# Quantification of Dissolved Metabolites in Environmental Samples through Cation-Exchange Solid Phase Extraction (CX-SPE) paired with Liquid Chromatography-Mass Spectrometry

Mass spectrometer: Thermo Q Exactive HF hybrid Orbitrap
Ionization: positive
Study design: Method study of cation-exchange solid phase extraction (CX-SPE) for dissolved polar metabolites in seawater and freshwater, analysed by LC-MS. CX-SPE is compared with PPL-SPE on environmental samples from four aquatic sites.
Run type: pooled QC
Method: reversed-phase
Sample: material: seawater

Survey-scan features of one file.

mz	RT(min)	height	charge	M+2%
213.077	0.78	6.9e4	-	-
279.030	0.78	6.9e4	-	-
250.051	0.78	6.1e4	-	-
193.029	0.78	4.3e5	-	-
222.961	0.78	2.9e5	-	-
161.050	0.78	2.6e5	-	-
194.966	0.78	2.0e5	-	-
233.967	0.78	1.8e5	-	-
266.075	0.78	1.7e5	-	-
153.033	0.78	1.3e5	-	-
272.998	0.78	1.2e5	-	-
164.067	0.78	1.2e5	-	-
369.152	0.78	1.0e5	-	-
235.169	0.78	9.9e4	-	-
193.989	0.78	9.8e4	-	-
97.969	0.78	8.9e4	-	-
302.064	0.78	8.7e4	-	-
404.027	0.78	8.3e4	-	-
151.937	0.78	8.3e4	-	-
313.961	0.78	8.0e4	-	-
165.091	0.78	6.7e4	-	-
182.947	0.78	6.6e4	-	-
119.040	0.78	5.7e4	-	-
133.008	0.78	5.4e4	-	-
136.994	0.79	4.1e5	-	-
340.155	0.79	3.4e5	-	-
125.003	0.79	3.2e5	-	-
222.494	0.79	2.3e5	-	-
208.039	0.79	2.2e5	-	-
202.029	0.79	1.6e5	-	-
152.071	0.79	1.5e5	-	-
162.034	0.79	1.2e5	-	-
195.994	0.79	9.8e4	-	-
209.201	0.79	7.8e4	-	-
250.991	0.79	7.3e4	-	-
202.039	0.79	7.0e4	-	-
371.085	0.79	7.0e4	-	-
149.023	0.79	4.2e5	-	-
111.021	0.79	3.3e5	-	-
147.031	0.79	2.3e5	-	-
174.034	0.79	2.1e5	-	-
251.125	0.79	1.5e5	-	-
201.033	0.79	1.5e5	-	-
94.046	0.79	1.3e5	-	-
180.951	0.79	6.5e4	-	-
268.086	0.80	1.6e5	-	-
188.564	0.80	1.6e5	-	-
135.044	0.80	1.2e5	-	-
285.996	0.80	1.1e5	-	-
107.071	0.80	1.0e5	-	-
183.988	0.80	9.7e4	-	-
104.009	0.80	7.6e4	-	-
158.118	0.80	7.5e4	-	-
397.020	0.80	7.2e4	-	-
182.118	0.80	5.9e4	-	-
102.536	0.80	2.4e5	-	-
432.029	0.80	2.0e5	-	-
413.035	0.80	1.6e5	-	-
194.118	0.80	1.4e5	-	-
104.031	0.80	7.9e4	-	-
166.086	0.80	6.6e4	-	-
225.196	0.80	5.3e4	-	-
237.032	0.81	4.4e5	2	-
130.967	0.81	3.1e5	-	-
218.529	0.81	2.4e5	-	-
122.547	0.81	2.2e5	-	-
168.016	0.81	1.8e5	-	-
395.024	0.81	1.5e5	-	-
100.040	0.81	1.3e5	-	-
171.006	0.81	1.1e5	-	-
224.504	0.81	1.1e5	-	-
294.000	0.81	9.4e4	-	-
176.001	0.81	7.6e4	-	-
141.047	0.81	3.7e5	-	-
130.050	0.81	3.3e5	-	-
216.518	0.81	3.3e5	-	-
352.059	0.81	3.1e5	-	-
225.524	0.81	2.9e5	-	-
423.019	0.81	1.8e5	-	-
172.977	0.81	1.1e5	-	-
161.006	0.81	1.1e5	-	-
260.505	0.81	7.4e4	-	-
103.087	0.81	7.3e4	-	-
415.031	0.81	6.7e4	-	-
209.965	0.81	6.4e4	-	-
147.990	0.81	5.3e4	-	-
322.070	0.81	4.8e4	-	-
171.993	0.82	4.3e5	-	-
139.982	0.82	2.1e5	-	-
294.119	0.82	1.6e5	-	-
232.527	0.82	1.3e5	-	-
260.001	0.82	7.1e4	-	-
114.055	0.82	6.7e4	-	-
162.998	0.82	6.4e4	-	-
376.041	0.82	5.4e4	-	-
229.043	0.82	5.1e4	-	-
109.023	0.83	1.5e5	-	-
180.990	0.83	1.2e5	-	-
156.966	0.83	8.7e4	-	-
114.965	0.83	8.5e4	-	-
